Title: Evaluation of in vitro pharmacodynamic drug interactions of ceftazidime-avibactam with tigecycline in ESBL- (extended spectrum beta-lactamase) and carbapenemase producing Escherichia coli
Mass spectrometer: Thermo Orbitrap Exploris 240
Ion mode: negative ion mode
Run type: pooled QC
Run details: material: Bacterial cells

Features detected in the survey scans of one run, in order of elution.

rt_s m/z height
261 179.0383 1.2e5
261 133.9919 8.5e4
262 156.9911 2.9e5
262 169.0888 1.2e5
262 121.0297 1.1e5
262 61.0182 2.0e6
262 330.0695 1.1e5
263 134.8652 1.4e6
263 136.8634 6.8e5
264 61.0182 1.9e6
265 163.9085 1.2e5
267 137.1047 1.4e6
267 136.8633 6.9e5
268 61.0181 2.0e6
269 65.0146 1.5e6
269 83.0251 1.3e6
269 106.0412 1.2e6
269 194.9739 2.1e5
269 124.0518 1.6e5
269 92.0255 1.5e5
269 99.0201 1.0e5
269 196.9721 9.9e4
269 131.0365 8.8e4
269 227.9841 8.4e4
269 179.0383 1.1e5
270 261.1246 3.8e5
272 168.8364 6.3e5
272 65.0146 3.8e5
272 146.9661 5.3e5
272 241.1196 1.6e5
274 61.0182 2.0e6
274 259.0759 1.2e5
274 179.0383 1.1e5
275 130.0875 4.5e5
276 174.8273 9.5e4
276 156.9125 9.4e4
277 136.8634 6.4e5
277 137.1046 1.8e6
277 234.7616 2.2e5
277 172.8321 1.5e5
279 61.0182 1.9e6
279 106.0412 4.1e5
279 65.0146 3.5e5
279 60.0189 9.0e4
280 137.1046 2.0e6
280 170.8334 1.1e6
280 168.8364 7.1e5
280 172.8304 5.6e5
280 245.8451 3.8e5
280 247.8432 3.8e5
280 182.9216 2.7e5
280 176.8263 8.6e4
281 61.0181 2.1e6
281 180.9237 7.1e5
281 65.0146 2.9e5
282 197.8524 7.4e5
282 168.8364 6.6e5
282 195.8554 6.5e5
282 174.8292 2.3e5
283 249.8408 1.5e5
283 201.8484 1.3e5
284 199.8513 1.3e5
284 184.9190 1.1e5
285 137.1046 2.0e6
285 73.0295 7.9e5
285 164.0719 5.1e5
286 115.0402 2.3e5
286 150.0423 3.6e5
287 61.0181 2.0e6
287 179.0383 1.1e5
288 73.0296 8.2e5
290 73.0295 8.0e5
291 150.0423 1.3e6
291 125.8992 1.9e5
291 170.0609 9.4e4
292 171.0953 9.0e5
292 123.9022 7.6e5
293 170.0863 2.2e5
293 359.0977 8.9e4
294 73.0296 8.2e5
294 127.8975 1.1e5
294 343.1236 1.4e5
294 282.2520 1.0e5
295 106.0412 5.8e5
295 83.0252 4.3e5
295 65.0146 2.8e5
295 170.0628 1.4e5
296 136.8633 6.5e5
296 170.1206 1.2e5
296 255.0695 4.7e5
297 153.0654 1.3e6
297 356.1720 2.5e5
297 171.0891 1.6e5
297 271.0434 9.7e4
297 72.0092 8.5e4
297 169.0887 1.7e6
297 363.1734 5.8e5
297 376.1535 1.9e5
298 130.0875 8.4e5
298 136.8633 7.8e5
298 252.0950 6.6e5
298 379.1474 3.5e5
298 344.0575 1.7e5
298 461.1502 9.8e4
298 373.1272 8.6e4
299 134.8663 6.7e5
299 182.9216 9.7e4
299 309.9514 9.5e4
299 352.0481 8.9e4
299 228.0506 8.9e4
299 303.9588 3.4e5
299 170.0876 3.3e5
299 268.0689 2.8e5
299 648.3387 1.7e5
299 103.0402 1.3e5
299 357.1532 1.1e5
299 170.1238 1.0e5
299 238.0793 9.3e4
299 626.5475 8.7e4
300 61.0182 2.1e6
300 170.0610 1.9e5
301 227.1039 5.2e5
301 305.9558 4.6e5
301 290.0996 2.0e5
301 179.0383 1.1e5
302 330.9779 1.4e5
303 332.9749 1.3e5
304 346.1599 8.4e4
306 61.0181 2.0e6
306 330.1859 1.4e5
307 73.0296 7.5e5
307 168.8364 4.9e5
307 136.1013 4.6e5
308 243.0624 2.8e5
309 136.8633 5.9e5
310 137.1063 2.5e5
310 314.7290 1.2e5
312 297.1983 2.7e5
312 106.0412 2.3e5
312 159.8870 2.0e5
312 179.0383 1.1e5
312 137.1261 9.7e4
312 219.1077 7.5e5
312 343.1660 2.0e5
314 397.1515 1.0e5
314 221.8006 1.8e6
314 136.1013 8.5e5
314 235.0816 2.8e5
314 212.0906 2.0e5
314 313.1724 1.9e5
314 290.1812 1.7e5
314 321.0574 1.0e5
314 310.7334 9.8e4
314 306.1552 9.4e4
314 274.9661 8.3e4
315 136.8633 5.5e5
315 272.9685 1.8e5
315 270.9715 1.5e5
315 312.7314 1.5e5
315 319.0604 1.5e5
315 171.1392 9.4e4
315 61.0181 2.0e6
317 164.0580 1.2e5
317 61.0181 2.1e6
317 137.1084 9.5e4
321 73.0296 7.0e5
322 200.8504 9.8e4
323 136.8633 6.1e5
324 245.8450 4.3e5
324 182.9216 2.8e5
325 73.0295 5.8e5
326 61.0181 2.0e6
326 222.8743 6.6e5
326 147.9467 1.4e5
326 187.8397 9.7e4
327 61.0182 2.1e6
327 136.8633 6.0e5
327 234.7616 1.8e5
327 249.8407 1.6e5
327 73.0296 6.0e5
327 224.8713 6.0e5
327 232.7640 2.7e5
328 199.8494 7.4e5
328 199.8511 4.4e5
328 230.7664 1.9e5
328 203.8451 8.7e4
330 337.0892 4.4e5
331 274.0933 5.5e5
331 227.1402 4.7e5
331 247.8431 4.5e5
331 198.8533 1.8e5
331 189.8379 9.2e4
332 226.8701 2.3e5
332 178.8156 9.8e4
333 73.0296 5.5e5
333 200.8504 1.1e5
336 209.9492 9.0e4
337 155.0019 2.4e5
337 179.0383 1.0e5
337 156.9124 1.1e5
338 61.0181 2.1e6
338 136.1013 7.3e5
338 73.0296 5.5e5
339 219.1077 6.8e5
339 297.9904 1.1e5
339 299.9874 9.4e4
339 61.0182 2.1e6
339 201.8483 4.7e5
339 89.0245 4.2e5
339 272.9685 2.2e5
339 155.0100 1.5e5
339 179.0382 1.2e5
339 295.0937 8.3e4
340 270.9714 1.9e5
340 269.2123 1.5e5
340 397.1514 1.1e5
340 274.9661 1.0e5
340 174.8273 9.9e4
340 319.0604 2.1e5
340 111.0201 1.9e5
340 343.1660 1.4e5
341 136.1013 7.0e5
341 172.8321 1.8e5
341 297.1983 1.8e5
341 136.1076 1.3e5
341 313.1724 1.1e5
341 321.0573 1.0e5
342 235.0816 3.0e5
342 222.0822 2.6e5
342 179.0382 9.8e4
342 212.0905 9.3e4
342 287.9944 9.2e4
342 313.0666 9.0e4
344 170.8334 1.1e6
344 168.8364 6.9e5
344 106.0412 2.4e5
344 174.8293 2.0e5
344 156.9910 4.4e5
345 61.0181 2.0e6
346 136.8633 7.1e5
348 61.0181 2.0e6
348 176.0930 4.9e5
349 179.0382 9.5e4
349 136.8633 8.9e5
349 296.0736 5.4e5
350 180.9237 1.2e6
350 244.9654 4.6e5
350 179.0382 8.9e4
351 184.9189 1.5e5
352 61.0181 1.9e6
352 73.0295 4.9e5
352 269.0547 1.7e5
352 180.9237 1.2e6
352 242.9666 7.7e5
353 154.0577 4.7e5
354 240.9697 1.3e6
354 233.0779 2.7e5
354 143.0463 9.8e4
354 236.9714 1.8e5
355 89.0244 5.9e5
355 155.8743 1.3e5
355 61.0182 2.0e6
355 156.9910 5.5e5
356 179.0382 9.1e4
357 221.8006 2.0e6
357 177.0963 1.3e5
357 234.9759 4.3e5
357 83.0251 4.0e5
358 61.0181 2.0e6
358 162.0773 1.0e5
358 213.1246 9.2e4
359 176.0929 1.9e6
359 89.0245 6.4e5
359 123.9022 4.4e5
359 227.7937 3.3e5
360 102.0561 1.8e5
360 225.7960 1.4e6
361 134.8651 2.1e6
362 180.9237 9.3e5
362 217.1195 1.3e5
363 201.0256 3.9e5
363 146.9661 2.7e5
363 187.1090 1.6e5
363 138.8603 1.5e5
364 61.0181 2.0e6
366 241.9731 9.1e4
367 217.0032 6.3e5
367 78.9189 1.7e5
367 80.9169 1.6e5
367 226.8712 1.5e5
367 265.7501 4.0e5
367 271.7437 2.0e5
368 241.8023 1.6e6
368 267.7481 8.4e5
368 269.7460 5.8e5
368 315.6938 9.7e4
368 239.8048 9.7e5
368 169.8498 6.7e5
368 245.7982 4.4e5
368 80.9169 2.8e5
368 171.8479 2.0e5
368 289.7476 1.9e5
368 283.7543 1.4e5
368 247.7954 1.0e5
368 308.6762 8.5e4
369 220.7669 1.6e6
369 212.7859 1.5e6
369 260.7305 1.3e6
369 258.7330 1.3e6
369 226.7611 6.1e5
369 167.8517 5.0e5
369 256.7354 4.5e5
369 285.7521 3.3e5
369 304.6804 2.6e5
369 264.7264 2.5e5
369 78.9189 2.4e5
369 313.6958 2.3e5
369 311.6977 2.2e5
369 302.6826 1.7e5
370 218.7782 8.3e5
370 182.8106 4.1e5
370 337.8673 1.6e5
370 379.8194 1.0e5
370 377.8217 9.7e4
370 244.8005 8.3e4
371 333.8717 4.4e5
371 331.8742 2.6e5
372 180.8131 1.9e6
372 282.0845 9.4e5
375 136.8633 8.5e5
375 123.9022 6.9e5
375 356.1721 1.2e5
375 648.3387 1.2e5
375 194.8778 9.6e4
375 148.0439 9.2e5
375 176.8262 2.5e5
375 283.9077 1.7e5
375 281.9107 1.6e5
375 192.8808 9.0e4
375 232.9755 8.9e4
376 289.9215 1.8e6
376 287.9246 1.4e6
376 236.0608 5.5e5
376 172.8322 4.3e5
376 293.9173 3.2e5
376 331.1047 3.0e5
376 347.0788 1.9e5
376 153.0607 1.7e5
376 314.9437 1.5e5
376 409.0100 1.4e5
376 212.0164 1.3e5
376 407.0132 1.2e5
376 316.9405 1.2e5
376 105.0510 9.8e4
376 336.0137 9.7e4
376 285.9054 8.3e4
377 134.8651 1.5e6
377 136.8633 8.7e5
377 153.0544 4.5e5
377 239.0353 3.9e5
377 125.9004 2.8e5
377 255.0092 8.6e4
377 156.0535 4.1e5
377 252.0347 2.3e5
377 179.0383 1.0e5
378 61.0183 2.1e6
378 281.0992 1.3e6
378 148.0440 8.3e5
378 437.2146 1.0e5
378 287.9944 9.5e4
378 471.0588 9.4e4
378 473.0555 9.0e4
378 154.0611 8.4e4
378 137.1046 9.2e5
378 134.8662 6.1e5
378 353.9677 4.1e5
378 351.9708 3.5e5
378 254.0802 9.7e4
379 357.9633 9.3e4
380 61.0183 2.1e6
380 231.9786 1.2e5
382 61.0183 2.1e6
382 106.0412 1.2e5
382 89.0245 1.3e6
384 89.0245 1.3e6
384 214.8330 1.7e5
385 200.8504 1.8e5
385 224.8712 1.3e5
386 245.8450 1.8e5
387 61.0181 2.0e6
387 199.8494 1.1e6
387 199.8510 7.2e5
387 203.8451 1.3e5
387 171.1028 9.9e4
388 222.8743 1.6e5
388 201.8483 7.0e5
389 198.8533 2.8e5
389 168.8391 1.2e5
390 173.8314 4.5e5
390 182.9216 1.7e5
